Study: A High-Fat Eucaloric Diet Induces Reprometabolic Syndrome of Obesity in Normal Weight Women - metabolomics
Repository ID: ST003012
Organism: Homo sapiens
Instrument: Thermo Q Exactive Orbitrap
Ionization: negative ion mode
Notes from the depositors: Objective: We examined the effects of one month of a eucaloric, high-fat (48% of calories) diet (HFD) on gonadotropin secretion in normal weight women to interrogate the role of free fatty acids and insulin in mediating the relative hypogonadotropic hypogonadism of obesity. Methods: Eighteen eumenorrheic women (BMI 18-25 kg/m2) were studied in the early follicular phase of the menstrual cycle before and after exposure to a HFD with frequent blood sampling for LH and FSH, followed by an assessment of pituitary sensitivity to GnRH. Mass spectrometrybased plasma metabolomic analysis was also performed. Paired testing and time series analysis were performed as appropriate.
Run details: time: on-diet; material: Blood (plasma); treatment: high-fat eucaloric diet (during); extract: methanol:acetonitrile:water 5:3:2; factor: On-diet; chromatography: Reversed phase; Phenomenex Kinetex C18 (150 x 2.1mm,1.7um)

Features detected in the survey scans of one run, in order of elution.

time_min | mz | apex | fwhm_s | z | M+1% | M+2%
2.48 | 242.116 | 1.0e5 | 6 | - | - | -
2.48 | 341.270 | 7.3e4 | 5 | - | - | -
2.48 | 280.132 | 1.2e5 | 4 | - | - | -
2.48 | 129.045 | 1.2e5 | 10 | - | - | -
2.48 | 217.073 | 9.1e4 | 10 | - | - | -
2.48 | 203.057 | 8.1e4 | 15 | - | - | -
2.48 | 122.054 | 7.7e4 | 6 | - | - | -
2.48 | 231.100 | 7.7e4 | 8 | - | - | -
2.48 | 291.111 | 6.6e4 | 3 | - | - | -
2.48 | 112.998 | 5.5e4 | 6 | - | - | -
2.49 | 119.035 | 2.0e5 | 2 | - | - | -
2.49 | 106.036 | 1.9e5 | 6 | - | - | -
2.49 | 207.088 | 8.3e4 | 6 | - | - | -
2.49 | 671.297 | 6.4e4 | 18 | - | - | -
2.49 | 531.249 | 5.5e4 | 3 | - | - | -
2.49 | 752.558 | 4.8e4 | 1 | - | - | -
2.50 | 492.282 | 1.7e5 | 19 | - | - | -
2.50 | 527.254 | 1.6e5 | 24 | - | - | -
2.50 | 456.270 | 1.5e5 | 20 | - | - | -
2.50 | 549.290 | 9.5e4 | 21 | - | - | -
2.50 | 535.274 | 1.5e5 | 24 | - | - | -
2.51 | 145.059 | 5.9e4 | 2 | - | - | -
2.51 | 125.071 | 4.6e4 | 3 | - | - | -
2.52 | 441.359 | 1.2e5 | 2 | - | - | -
2.52 | 535.407 | 8.7e4 | 23 | - | - | -
2.52 | 84.020 | 4.8e4 | 2 | - | - | -
2.52 | 256.846 | 4.6e4 | 2 | - | - | -
2.53 | 465.359 | 9.9e4 | 3 | - | - | -
2.53 | 517.390 | 8.9e4 | 2 | - | - | -
2.53 | 347.263 | 8.1e4 | 26 | - | - | -
2.53 | 702.598 | 7.5e4 | 21 | - | - | -
2.53 | 373.278 | 6.1e4 | 8 | - | - | -
2.53 | 701.538 | 6.0e4 | 2 | - | - | -
2.53 | 409.273 | 5.2e4 | 2 | - | - | -
2.53 | 437.328 | 1.0e5 | 4 | - | - | -
2.53 | 387.294 | 9.0e4 | 36 | - | - | -
2.53 | 451.344 | 7.8e4 | 5 | - | - | -
2.53 | 142.019 | 5.6e4 | 4 | - | - | -
2.54 | 525.202 | 3.7e5 | 20 | 1 | 38 | 14
2.54 | 685.491 | 3.1e5 | 2 | 1 | 38 | -
2.54 | 345.205 | 2.7e5 | 2 | - | - | -
2.54 | 323.223 | 2.1e5 | 3 | - | - | -
2.54 | 373.206 | 1.1e5 | 2 | - | - | -
2.54 | 359.220 | 8.6e4 | 1 | - | - | -
2.54 | 481.303 | 8.6e4 | 32 | - | - | -
2.54 | 418.344 | 6.7e4 | 3 | - | - | -
2.54 | 745.559 | 6.4e4 | 8 | - | - | -
2.54 | 239.202 | 3.8e5 | 3 | - | - | -
2.54 | 657.529 | 2.9e5 | 1 | - | - | -
2.54 | 687.579 | 2.2e5 | 17 | - | - | -
2.54 | 735.507 | 1.9e5 | 1 | 1 | 52 | -
2.54 | 395.220 | 1.7e5 | 2 | - | - | -
2.54 | 717.528 | 6.6e4 | 3 | - | - | -
2.54 | 340.204 | 5.9e4 | 5 | - | - | -
2.55 | 551.363 | 8.7e4 | 27 | - | - | -
2.55 | 211.073 | 4.3e5 | 2 | - | - | -
2.55 | 119.060 | 4.1e5 | 2 | - | - | -
2.55 | 252.100 | 3.9e5 | 3 | - | - | -
2.55 | 169.051 | 3.8e5 | 2 | - | - | -
2.55 | 266.116 | 3.2e5 | 2 | - | - | -
2.55 | 149.082 | 3.1e5 | 2 | - | - | -
2.55 | 187.073 | 3.1e5 | 2 | - | - | -
2.55 | 197.083 | 2.9e5 | 2 | - | - | -
2.55 | 243.100 | 2.9e5 | 2 | - | - | -
2.55 | 251.105 | 2.9e5 | 2 | - | - | -
2.55 | 224.094 | 2.9e5 | 2 | - | - | -
2.55 | 228.089 | 2.8e5 | 2 | - | - | -
2.55 | 176.093 | 2.8e5 | 2 | - | - | -
2.55 | 135.055 | 2.8e5 | 2 | - | - | -
2.55 | 201.078 | 2.8e5 | 2 | - | - | -
2.55 | 115.029 | 2.8e5 | 2 | - | - | -
2.55 | 214.109 | 2.8e5 | 2 | - | - | -
2.55 | 214.073 | 2.8e5 | 4 | - | - | -
2.55 | 241.121 | 2.7e5 | 2 | - | - | -
2.55 | 164.082 | 2.7e5 | 6 | - | - | -
2.55 | 174.066 | 2.7e5 | 3 | - | - | -
2.55 | 202.109 | 2.7e5 | 2 | - | - | -
2.55 | 254.116 | 2.6e5 | 2 | - | - | -
2.55 | 187.098 | 2.5e5 | 4 | - | - | -
2.55 | 264.101 | 2.4e5 | 2 | - | - | -
2.55 | 253.121 | 2.4e5 | 2 | - | - | -
2.55 | 122.071 | 2.4e5 | 2 | - | - | -
2.55 | 117.044 | 2.3e5 | 2 | - | - | -
2.55 | 240.100 | 2.3e5 | 3 | - | - | -
2.55 | 230.105 | 2.3e5 | 2 | - | - | -
2.55 | 257.116 | 2.0e5 | 1 | - | - | -
2.55 | 280.132 | 1.9e5 | 2 | - | - | -
2.55 | 110.071 | 1.9e5 | 2 | - | - | -
2.55 | 123.066 | 1.8e5 | 3 | - | - | -
2.55 | 293.127 | 1.7e5 | 3 | - | - | -
2.55 | 249.089 | 1.7e5 | 2 | - | - | -
2.55 | 199.098 | 1.6e5 | 3 | - | - | -
2.55 | 222.078 | 1.6e5 | 2 | - | - | -
2.55 | 215.094 | 1.5e5 | 2 | - | - | -
2.55 | 189.089 | 1.4e5 | 4 | - | - | -
2.55 | 195.067 | 1.4e5 | 1 | - | - | -
2.55 | 181.051 | 1.3e5 | 3 | - | - | -
2.55 | 179.093 | 1.3e5 | 3 | - | - | -
2.55 | 240.089 | 1.3e5 | 3 | - | - | -
2.55 | 151.070 | 1.2e5 | 7 | - | - | -
2.55 | 137.071 | 1.2e5 | 15 | - | - | -
2.55 | 226.073 | 1.2e5 | 1 | - | - | -
2.55 | 197.057 | 1.2e5 | 4 | - | - | -
2.55 | 137.082 | 1.2e5 | 5 | - | - | -
2.55 | 214.092 | 1.0e5 | 1 | - | - | -
2.55 | 141.066 | 9.6e4 | 16 | - | - | -
2.55 | 231.088 | 9.2e4 | 2 | - | - | -
2.55 | 149.054 | 9.2e4 | 13 | - | - | -
2.55 | 276.101 | 9.0e4 | 3 | - | - | -
2.55 | 147.055 | 9.0e4 | 7 | - | - | -
2.55 | 178.073 | 7.9e4 | 7 | - | - | -
2.55 | 207.088 | 7.7e4 | 7 | - | - | -
2.55 | 162.030 | 6.9e4 | 4 | - | - | -
2.55 | 139.061 | 6.0e4 | 2 | - | - | -
2.56 | 176.082 | 1.3e5 | 7 | - | - | -
2.56 | 177.041 | 6.1e4 | 4 | - | - | -
2.56 | 285.244 | 6.0e4 | 3 | - | - | -
2.57 | 313.239 | 9.0e4 | 5 | - | - | -
2.58 | 157.086 | 1.4e5 | 2 | - | - | -
2.58 | 421.300 | 6.4e4 | 7 | - | - | -
2.58 | 389.330 | 1.6e5 | 4 | - | - | -
2.58 | 375.314 | 1.0e5 | 13 | - | - | -
2.58 | 129.975 | 9.1e4 | 35 | - | - | -
2.58 | 510.263 | 4.9e4 | 2 | - | - | -
2.59 | 311.296 | 2.8e5 | 4 | 1 | 23 | -
2.59 | 413.291 | 8.3e4 | 1 | - | - | -
2.59 | 102.955 | 7.4e4 | 11 | - | - | -
2.59 | 283.228 | 6.5e4 | 1 | - | - | -
2.59 | 126.066 | 5.4e4 | 2 | - | - | -
2.59 | 265.218 | 9.8e4 | 2 | - | - | -
2.59 | 168.077 | 6.5e4 | 3 | - | - | -
2.59 | 125.071 | 5.0e4 | 2 | - | - | -
2.60 | 177.041 | 7.2e4 | 1 | - | - | -
2.60 | 451.291 | 7.1e4 | 7 | - | - | -
2.61 | 100.998 | 2.9e5 | 2 | - | - | -
2.61 | 90.008 | 3.6e5 | 4 | - | - | -
2.61 | 169.061 | 7.0e4 | 15 | - | - | -
2.62 | 389.344 | 6.1e4 | 3 | - | - | -
2.63 | 371.220 | 1.3e5 | 3 | - | - | -
2.63 | 244.084 | 8.1e4 | 8 | - | - | -
2.63 | 148.087 | 7.0e4 | 5 | - | - | -
2.63 | 135.944 | 6.0e4 | 15 | - | - | -
2.63 | 258.100 | 5.9e4 | 2 | - | - | -
2.63 | 139.061 | 4.9e4 | 2 | - | - | -
2.63 | 66.008 | 1.8e5 | 4 | - | - | -
2.63 | 711.506 | 8.7e4 | 1 | - | - | -
2.63 | 282.111 | 8.2e4 | 3 | - | - | -
2.63 | 124.058 | 8.2e4 | 12 | - | - | -
2.63 | 263.105 | 7.4e4 | 2 | - | - | -
2.63 | 162.086 | 6.7e4 | 6 | - | - | -
2.63 | 474.389 | 6.0e4 | 5 | - | - | -
2.63 | 221.104 | 5.1e4 | 2 | - | - | -
2.64 | 323.190 | 3.0e5 | 2 | - | - | -
2.64 | 309.205 | 2.7e5 | 2 | - | - | -
2.64 | 633.529 | 2.3e5 | 2 | - | - | -
2.64 | 389.283 | 1.6e5 | 20 | - | - | -
2.64 | 287.223 | 1.2e5 | 2 | - | - | -
2.64 | 273.207 | 4.3e5 | 2 | 1 | 19 | -
2.64 | 418.344 | 7.4e4 | 5 | - | - | -
2.64 | 112.998 | 6.5e4 | 2 | - | - | -
2.64 | 85.028 | 6.1e4 | 5 | - | - | -
2.64 | 446.242 | 5.6e4 | 3 | - | - | -
2.65 | 105.018 | 4.9e4 | 4 | - | - | -
2.67 | 661.491 | 4.4e5 | 2 | 1 | 49 | 20
2.67 | 349.205 | 4.2e5 | 2 | - | - | -
2.67 | 507.442 | 1.9e5 | 1 | - | - | -
2.67 | 727.611 | 1.0e5 | 2 | - | - | -
2.67 | 393.135 | 1.0e5 | 2 | - | - | -
2.67 | 313.239 | 9.4e4 | 3 | - | - | -
2.67 | 335.221 | 2.7e5 | 2 | - | - | -
2.67 | 116.923 | 1.3e5 | 6 | - | - | -
2.67 | 511.400 | 1.1e5 | 2 | - | - | -
2.67 | 338.195 | 9.3e4 | 2 | - | - | -
2.67 | 414.305 | 5.8e4 | 6 | - | - | -
2.68 | 657.335 | 8.7e4 | 3 | - | - | -
2.68 | 248.080 | 5.4e4 | 2 | - | - | -
2.68 | 828.572 | 5.1e4 | 3 | - | - | -
2.68 | 418.344 | 5.1e4 | 2 | - | - | -
2.69 | 313.079 | 1.1e5 | 4 | - | - | -
2.69 | 239.060 | 2.4e5 | 3 | - | - | -
2.69 | 174.886 | 7.7e4 | 4 | - | - | -
2.69 | 844.607 | 5.6e4 | 4 | - | - | -
2.69 | 752.557 | 5.6e4 | 5 | - | - | -
2.69 | 474.388 | 4.9e4 | 2 | - | - | -
2.69 | 853.577 | 4.7e4 | 2 | - | - | -
2.70 | 439.343 | 1.0e5 | 3 | - | - | -
2.70 | 511.359 | 5.7e4 | 3 | - | - | -
2.70 | 87.019 | 5.2e4 | 4 | - | - | -
2.71 | 106.036 | 1.2e5 | 4 | - | - | -
2.71 | 392.320 | 1.2e5 | 5 | - | - | -
2.71 | 340.204 | 6.3e4 | 8 | - | - | -
2.71 | 240.089 | 1.2e5 | 3 | - | - | -
2.71 | 282.111 | 9.9e4 | 8 | - | - | -
2.71 | 226.092 | 9.6e4 | 5 | - | - | -
2.71 | 265.121 | 8.7e4 | 8 | - | - | -
2.71 | 268.132 | 8.6e4 | 3 | - | - | -
2.71 | 203.104 | 8.5e4 | 5 | - | - | -
2.71 | 276.100 | 8.4e4 | 3 | - | - | -
2.71 | 291.111 | 8.3e4 | 5 | - | - | -
2.71 | 267.112 | 7.7e4 | 3 | - | - | -
2.71 | 147.055 | 7.7e4 | 8 | - | - | -
2.71 | 256.096 | 7.1e4 | 2 | - | - | -
2.71 | 126.030 | 6.8e4 | 11 | - | - | -
2.71 | 137.082 | 6.8e4 | 4 | - | - | -
2.71 | 250.085 | 6.4e4 | 2 | - | - | -
2.72 | 419.151 | 3.0e5 | 2 | - | - | -
2.72 | 67.726 | 2.4e5 | 2 | - | - | -
2.72 | 392.283 | 2.2e5 | 9 | - | - | -
2.72 | 364.211 | 1.9e5 | 3 | - | - | -
2.72 | 116.923 | 1.7e5 | 8 | - | - | -
2.72 | 614.359 | 1.5e5 | 20 | - | - | -
2.72 | 315.210 | 1.3e5 | 2 | - | - | -
2.72 | 339.254 | 9.8e4 | 2 | - | - | -
2.72 | 67.838 | 9.1e4 | 2 | - | - | -
2.72 | 465.359 | 8.6e4 | 6 | - | - | -
2.72 | 67.726 | 7.7e4 | 2 | - | - | -
2.72 | 185.057 | 7.7e4 | 9 | - | - | -
2.72 | 465.307 | 5.1e4 | 8 | - | - | -
2.72 | 445.332 | 3.4e5 | 5 | 1 | 33 | -
2.72 | 753.626 | 2.8e5 | 2 | 1 | 47 | -
2.72 | 136.890 | 2.4e5 | 15 | - | - | -
2.72 | 379.159 | 2.1e5 | 2 | - | - | -
2.72 | 337.192 | 1.6e5 | 3 | - | - | -
2.72 | 536.381 | 1.6e5 | 10 | 1 | 34 | -
2.72 | 135.894 | 1.1e5 | 6 | - | - | -
2.72 | 363.195 | 9.1e4 | 2 | - | - | -
2.72 | 831.603 | 9.0e4 | 2 | - | - | -
2.72 | 124.014 | 8.8e4 | 4 | - | - | -
2.72 | 463.344 | 8.7e4 | 2 | - | - | -
2.72 | 84.020 | 7.4e4 | 6 | - | - | -
2.72 | 415.209 | 7.0e4 | 3 | - | - | -
2.72 | 164.057 | 6.3e4 | 8 | - | - | -
2.72 | 207.088 | 6.3e4 | 4 | - | - | -
2.72 | 109.003 | 5.8e4 | 6 | - | - | -
2.73 | 180.077 | 1.7e5 | 10 | - | - | -
2.73 | 215.009 | 9.0e4 | 68 | - | - | -
2.73 | 134.046 | 8.6e4 | 12 | - | - | -
2.73 | 267.100 | 7.6e4 | 8 | - | - | -
2.73 | 295.228 | 7.2e4 | 2 | - | - | -
2.74 | 100.998 | 2.7e5 | 6 | - | - | -
2.74 | 160.934 | 2.3e5 | 20 | - | - | -
2.74 | 174.041 | 5.7e4 | 5 | - | - | -
2.74 | 205.966 | 9.3e4 | 20 | - | - | -
2.74 | 143.070 | 8.4e4 | 31 | - | - | -
2.74 | 123.030 | 7.8e4 | 27 | - | - | -
2.74 | 557.458 | 7.2e4 | 6 | - | - | -
2.74 | 174.886 | 5.8e4 | 3 | - | - | -
2.74 | 194.905 | 5.7e4 | 5 | - | - | -
2.75 | 414.305 | 1.0e5 | 13 | - | - | -
2.75 | 161.913 | 9.6e4 | 17 | - | - | -
2.75 | 764.547 | 7.6e4 | 2 | - | - | -
2.75 | 465.359 | 7.3e4 | 4 | - | - | -
2.75 | 93.824 | 5.7e4 | 12 | - | - | -
2.75 | 615.361 | 5.2e4 | 1 | - | - | -
2.76 | 389.330 | 1.6e5 | 3 | - | - | -
2.76 | 447.349 | 8.2e4 | 4 | - | - | -
2.76 | 657.336 | 7.9e4 | 10 | - | - | -
2.76 | 527.254 | 6.0e4 | 2 | - | - | -
2.76 | 96.066 | 4.3e4 | 3 | - | - | -
2.76 | 201.906 | 1.1e5 | 29 | - | - | -
2.77 | 276.100 | 7.0e4 | 8 | - | - | -
2.77 | 245.116 | 5.9e4 | 4 | - | - | -
2.78 | 172.051 | 8.2e4 | 14 | - | - | -
2.78 | 169.061 | 6.8e4 | 12 | - | - | -
2.78 | 805.581 | 6.8e4 | 6 | - | - | -
2.78 | 139.061 | 6.5e4 | 4 | - | - | -
2.78 | 185.046 | 6.2e4 | 4 | - | - | -
2.78 | 250.085 | 6.0e4 | 6 | - | - | -
2.78 | 270.111 | 5.9e4 | 9 | - | - | -
2.78 | 671.297 | 5.7e4 | 3 | - | - | -
2.78 | 213.097 | 5.0e4 | 2 | - | - | -
2.79 | 571.513 | 2.4e5 | 2 | 1 | 46 | -
2.79 | 688.582 | 1.1e5 | 37 | - | - | -
2.79 | 375.274 | 1.1e5 | 19 | - | - | -
2.79 | 309.205 | 9.7e4 | 2 | - | - | -
2.79 | 236.094 | 8.1e4 | 3 | - | - | -
2.79 | 246.100 | 7.7e4 | 7 | - | - | -
2.79 | 287.223 | 7.6e4 | 4 | - | - | -
2.79 | 258.100 | 7.6e4 | 9 | - | - | -
2.79 | 281.127 | 7.0e4 | 5 | - | - | -
2.79 | 226.092 | 6.5e4 | 2 | - | - | -
2.79 | 292.132 | 6.5e4 | 4 | - | - | -
2.79 | 227.068 | 5.8e4 | 9 | - | - | -
2.79 | 323.221 | 5.8e4 | 1 | - | - | -
2.79 | 108.046 | 5.5e4 | 4 | - | - | -
2.79 | 375.262 | 5.2e4 | 9 | - | - | -
2.79 | 147.075 | 6.5e4 | 5 | - | - | -
2.79 | 126.066 | 5.2e4 | 3 | - | - | -
2.80 | 218.068 | 7.0e4 | 8 | - | - | -
2.80 | 137.082 | 6.3e4 | 4 | - | - | -
2.80 | 139.069 | 6.1e4 | 3 | - | - | -
2.80 | 582.378 | 5.9e4 | 10 | - | - | -
2.80 | 263.105 | 5.7e4 | 3 | - | - | -
2.80 | 136.014 | 5.2e4 | 3 | - | - | -
2.81 | 216.853 | 3.5e5 | 22 | - | - | -
2.81 | 844.608 | 6.9e4 | 13 | - | - | -
2.81 | 433.333 | 6.3e4 | 4 | - | - | -
2.81 | 240.089 | 5.8e4 | 4 | - | - | -
2.81 | 153.030 | 4.5e4 | 4 | - | - | -
2.81 | 81.044 | 2.2e5 | 9 | - | - | -
2.81 | 103.039 | 9.0e4 | 22 | - | - | -
2.81 | 217.854 | 8.9e4 | 19 | - | - | -
2.81 | 231.088 | 6.8e4 | 4 | - | - | -
2.81 | 208.062 | 4.8e4 | 3 | - | - | -
2.82 | 213.078 | 7.1e4 | 3 | - | - | -
2.82 | 445.240 | 4.7e4 | 2 | - | - | -
2.82 | 597.529 | 1.2e5 | 2 | - | - | -
2.82 | 146.965 | 1.1e5 | 19 | - | - | -
2.82 | 777.548 | 9.4e4 | 17 | - | - | -
2.82 | 102.955 | 7.3e4 | 7 | - | - | -
2.82 | 335.221 | 6.2e4 | 2 | - | - | -
2.82 | 174.886 | 5.4e4 | 6 | - | - | -
2.82 | 194.049 | 5.3e4 | 5 | - | - | -
2.83 | 313.239 | 7.5e4 | 2 | - | - | -
2.83 | 389.344 | 7.9e4 | 4 | - | - | -
2.83 | 392.320 | 6.7e4 | 2 | - | - | -
2.83 | 613.384 | 5.2e4 | 2 | - | - | -
2.83 | 831.675 | 4.6e4 | 3 | - | - | -
2.83 | 871.691 | 4.6e4 | 7 | - | - | -
2.84 | 415.307 | 9.2e4 | 3 | - | - | -
2.84 | 256.846 | 1.2e5 | 19 | - | - | -
2.84 | 122.032 | 8.4e4 | 33 | - | - | -
2.85 | 521.394 | 1.1e5 | 4 | - | - | -
2.85 | 201.957 | 4.6e4 | 2 | - | - | -
2.85 | 375.326 | 4.3e4 | 5 | - | - | -
2.86 | 129.975 | 8.9e4 | 8 | - | - | -
2.86 | 135.894 | 7.0e4 | 4 | - | - | -
2.86 | 582.378 | 6.6e4 | 6 | - | - | -
2.86 | 131.070 | 5.0e4 | 2 | - | - | -
2.87 | 537.416 | 4.5e5 | 3 | 1 | 30 | -
2.87 | 830.592 | 5.7e4 | 6 | - | - | -
2.88 | 415.322 | 1.7e5 | 3 | - | - | -
2.88 | 293.249 | 7.5e4 | 2 | - | - | -
2.88 | 142.019 | 5.0e4 | 3 | - | - | -
2.89 | 853.576 | 7.3e4 | 11 | - | - | -
2.89 | 828.572 | 5.2e4 | 6 | - | - | -
2.89 | 599.369 | 4.4e4 | 6 | - | - | -
2.89 | 521.389 | 1.3e5 | 16 | - | - | -
2.89 | 77.013 | 7.4e4 | 12 | - | - | -
2.89 | 207.105 | 5.1e4 | 4 | - | - | -
2.90 | 110.043 | 2.2e5 | 13 | - | - | -
2.90 | 166.061 | 2.1e5 | 9 | - | - | -
2.90 | 192.077 | 2.0e5 | 3 | - | - | -
2.90 | 110.023 | 9.4e4 | 7 | - | - | -
2.90 | 112.039 | 8.6e4 | 5 | - | - | -
2.90 | 108.032 | 8.4e4 | 2 | - | - | -
2.90 | 148.087 | 8.3e4 | 7 | - | - | -
2.90 | 190.109 | 7.9e4 | 5 | - | - | -
2.90 | 231.088 | 7.8e4 | 4 | - | - | -
2.90 | 267.100 | 7.4e4 | 4 | - | - | -
2.90 | 238.110 | 7.3e4 | 3 | - | - | -
2.90 | 137.082 | 7.1e4 | 5 | - | - | -
2.90 | 213.097 | 6.4e4 | 5 | - | - | -
2.90 | 129.029 | 6.0e4 | 6 | - | - | -
2.90 | 182.950 | 5.3e4 | 3 | - | - | -
2.90 | 451.326 | 5.6e4 | 6 | - | - | -
2.93 | 213.078 | 8.5e4 | 6 | - | - | -
2.93 | 367.358 | 7.0e4 | 4 | - | - | -
2.94 | 598.371 | 1.2e5 | 15 | - | - | -
2.94 | 594.376 | 1.2e5 | 14 | - | - | -
2.94 | 341.270 | 1.1e5 | 2 | - | - | -
2.94 | 613.385 | 6.7e4 | 2 | - | - | -
2.94 | 329.288 | 2.6e5 | 9 | - | - | -
2.94 | 702.597 | 1.2e5 | 14 | - | - | -
2.94 | 819.596 | 1.0e5 | 17 | - | - | -
2.94 | 97.328 | 8.6e4 | 42 | - | - | -
2.94 | 806.591 | 7.6e4 | 20 | - | - | -
2.94 | 840.534 | 6.0e4 | 3 | - | - | -
2.95 | 111.055 | 1.6e5 | 20 | - | - | -
2.95 | 100.003 | 9.9e4 | 20 | - | - | -
2.96 | 196.062 | 4.4e5 | 4 | - | - | -
2.96 | 266.116 | 4.2e5 | 3 | - | - | -
2.96 | 164.046 | 4.1e5 | 4 | - | - | -
2.96 | 160.051 | 4.1e5 | 3 | - | - | -
2.96 | 66.008 | 3.9e5 | 3 | - | - | -
2.96 | 147.030 | 3.8e5 | 3 | - | - | -
2.96 | 204.088 | 3.8e5 | 6 | - | - | -
2.96 | 133.039 | 3.8e5 | 7 | - | - | -
2.96 | 191.093 | 3.2e5 | 4 | - | - | -
2.96 | 140.045 | 3.1e5 | 7 | - | - | -
2.96 | 96.008 | 3.1e5 | 67 | - | - | -
2.96 | 203.093 | 2.5e5 | 7 | - | - | -
2.96 | 139.050 | 2.3e5 | 14 | - | - | -
2.96 | 160.070 | 2.3e5 | 4 | - | - | -
2.96 | 179.057 | 2.2e5 | 4 | - | - | -
2.96 | 193.072 | 2.0e5 | 10 | - | - | -
2.96 | 226.109 | 1.9e5 | 3 | - | - | -
2.96 | 197.057 | 1.9e5 | 2 | - | - | -
2.96 | 227.068 | 1.7e5 | 4 | - | - | -
2.96 | 231.100 | 1.7e5 | 13 | - | - | -
2.96 | 181.051 | 1.7e5 | 6 | - | - | -
2.96 | 164.057 | 1.6e5 | 3 | - | - | -
2.96 | 185.057 | 1.6e5 | 5 | - | - | -
2.96 | 212.057 | 1.5e5 | 3 | - | - | -
2.96 | 250.085 | 1.5e5 | 3 | - | - | -
2.96 | 280.132 | 1.5e5 | 3 | - | - | -
2.96 | 185.046 | 1.4e5 | 3 | - | - | -
2.96 | 219.088 | 1.4e5 | 18 | - | - | -
2.96 | 230.068 | 1.3e5 | 4 | - | - | -
2.96 | 246.099 | 1.3e5 | 16 | - | - | -
